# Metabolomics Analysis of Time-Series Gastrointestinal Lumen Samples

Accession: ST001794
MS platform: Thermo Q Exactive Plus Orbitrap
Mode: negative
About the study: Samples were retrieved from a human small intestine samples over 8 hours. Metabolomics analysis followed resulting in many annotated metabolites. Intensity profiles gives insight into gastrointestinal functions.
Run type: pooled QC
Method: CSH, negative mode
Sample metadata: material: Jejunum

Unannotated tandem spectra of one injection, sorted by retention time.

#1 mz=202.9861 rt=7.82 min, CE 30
132.9808 4
160.9756 34
174.9910 100
201.2380 3
202.9861 36

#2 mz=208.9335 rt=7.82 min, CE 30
76.9685 13
126.9995 100
141.0153 14
166.9815 7
172.9565 8
191.0569 10
202.9682 7
207.1245 6

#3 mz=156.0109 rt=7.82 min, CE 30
78.9716 3
79.9796 2
92.0490 45
156.0109 100

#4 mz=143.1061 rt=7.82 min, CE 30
100.1625 25
106.3211 25
137.7462 27
140.0417 23
143.1064 100

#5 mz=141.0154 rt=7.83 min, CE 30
76.5839 82
81.4948 83
106.2177 100
124.6727 78

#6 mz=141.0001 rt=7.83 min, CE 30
71.9722 74
76.9390 83
86.9934 70
89.9125 77
90.0055 79
91.9931 79
96.0936 74
96.9440 72
97.9845 68
106.1392 68
120.8486 100
133.0627 69

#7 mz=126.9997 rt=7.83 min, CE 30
117.1413 100

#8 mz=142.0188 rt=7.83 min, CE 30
89.7124 81
98.5673 100
117.3160 78

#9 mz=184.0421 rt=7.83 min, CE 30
76.9685 5
94.9787 2
166.0317 10
174.9460 1
184.0421 100

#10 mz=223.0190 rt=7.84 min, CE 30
99.0048 3
141.0153 100
197.0028 9

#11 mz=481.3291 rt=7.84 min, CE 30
80.2765 96
127.0000 97
152.6028 85
203.7153 100
226.3542 86
280.0756 83
364.0334 90

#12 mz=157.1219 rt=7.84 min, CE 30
75.0072 15
82.9278 3
89.0227 4
93.0525 12
98.9375 16
108.0293 2
113.0956 4
113.9247 59
157.1219 100

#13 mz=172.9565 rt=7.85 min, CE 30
154.9458 100
172.9564 20

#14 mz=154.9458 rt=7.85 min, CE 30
72.9872 1
72.9915 7
81.2934 1
154.9458 100

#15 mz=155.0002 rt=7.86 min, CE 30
72.9915 100

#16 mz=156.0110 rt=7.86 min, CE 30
78.9718 2
79.9795 2
92.0490 49
156.0110 100

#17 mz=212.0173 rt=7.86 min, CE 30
92.0490 31
134.0266 5
136.0421 22
141.0000 31
146.0959 44
148.1116 100
156.0109 20

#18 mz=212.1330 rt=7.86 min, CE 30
92.0490 29
134.0265 6
136.0421 25
141.0000 35
146.0959 52
148.1117 100
156.0110 27
212.1366 7

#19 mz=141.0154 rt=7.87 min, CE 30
70.3694 100
72.6967 81
78.1576 93
78.1672 86
83.6186 78
126.2416 83
128.4468 94

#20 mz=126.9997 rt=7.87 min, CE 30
110.4221 100
116.1904 100

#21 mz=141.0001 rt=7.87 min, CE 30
112.6428 100

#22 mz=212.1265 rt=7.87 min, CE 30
92.0490 30
134.0269 5
136.0422 24
141.0000 32
146.0959 50
148.1116 100
156.0109 25

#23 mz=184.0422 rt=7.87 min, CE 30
76.9684 7
86.9095 1
94.9792 2
101.8850 1
129.0886 1
166.0313 7
184.0420 100

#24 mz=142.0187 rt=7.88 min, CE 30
71.5829 100
72.3842 94
87.7085 83
89.5540 83
119.2836 92

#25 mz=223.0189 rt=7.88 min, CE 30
99.0046 2
141.0153 100
141.0515 3

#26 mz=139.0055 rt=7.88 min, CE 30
89.1903 6
92.7230 6
93.1424 5
96.9585 100
139.0045 38

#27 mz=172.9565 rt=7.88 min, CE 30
154.9458 100
172.9565 21

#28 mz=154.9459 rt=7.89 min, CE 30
72.9915 10
113.0587 1
154.9459 100

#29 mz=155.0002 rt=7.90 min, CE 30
72.9915 100
73.0275 13
120.0709 15
131.0845 13

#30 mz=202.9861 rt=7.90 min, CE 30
118.9648 3
132.9802 11
160.9755 44
174.9911 100
202.9865 43

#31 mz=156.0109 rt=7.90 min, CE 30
78.9715 1
79.9795 2
92.0490 47
156.0109 100

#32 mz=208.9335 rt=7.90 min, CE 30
72.9594 6
76.9684 8
126.9996 100
141.0155 23
154.9461 11
160.8158 6
172.9574 7
191.0537 10

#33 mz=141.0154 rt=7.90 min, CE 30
80.4707 100
88.2456 99

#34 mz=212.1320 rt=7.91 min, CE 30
92.0489 32
134.0265 7
136.0421 19
140.9999 35
146.0959 50
148.1116 100
156.0109 23

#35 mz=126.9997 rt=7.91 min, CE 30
101.1118 100
120.4655 91

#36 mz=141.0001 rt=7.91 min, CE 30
82.1032 93
94.3932 98
94.8978 100

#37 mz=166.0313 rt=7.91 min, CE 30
83.1143 92
84.1620 100
84.9908 76
98.5831 87
116.8021 80
118.7503 83
160.7852 74

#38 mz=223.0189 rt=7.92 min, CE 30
141.0153 100
141.0511 2

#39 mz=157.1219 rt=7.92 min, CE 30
75.0072 15
89.0229 3
93.0524 5
98.9374 21
113.0955 3
113.9247 82
139.0753 3
143.9063 2
152.1832 3
157.1219 100

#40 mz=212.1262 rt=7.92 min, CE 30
92.0489 33
134.0266 6
136.0421 25
141.0000 32
146.0959 48
148.1116 100
156.0110 20

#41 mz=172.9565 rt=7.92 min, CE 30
154.9458 100
172.9564 20

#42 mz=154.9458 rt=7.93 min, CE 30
72.9917 10
73.0280 1
91.0996 1
124.1110 1
154.9458 100

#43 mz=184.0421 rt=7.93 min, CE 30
76.9684 6
94.9789 2
166.0318 12
182.0265 2
184.0421 100

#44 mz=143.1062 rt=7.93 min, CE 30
91.0810 23
115.5444 28
119.6972 27
137.2623 26
143.1062 100

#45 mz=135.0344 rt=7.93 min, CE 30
82.4062 100
126.1157 88

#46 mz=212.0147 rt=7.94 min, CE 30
92.0490 35
134.0267 6
136.0421 24
140.9999 36
146.0959 51
148.1116 100
156.0110 21

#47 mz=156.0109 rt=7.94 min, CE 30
78.9716 2
79.9794 3
92.0489 46
156.0109 100

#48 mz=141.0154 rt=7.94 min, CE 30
76.6586 99
105.3266 95
128.6484 100

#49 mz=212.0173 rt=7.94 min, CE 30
92.0490 30
134.0264 5
136.0421 24
140.9998 28
146.0959 43
148.1116 100
156.0111 21

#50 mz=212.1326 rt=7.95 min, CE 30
92.0490 36
134.0266 5
136.0421 23
140.9999 34
146.0959 47
148.1116 100
156.0112 22

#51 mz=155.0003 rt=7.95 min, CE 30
72.9915 100
116.6107 11
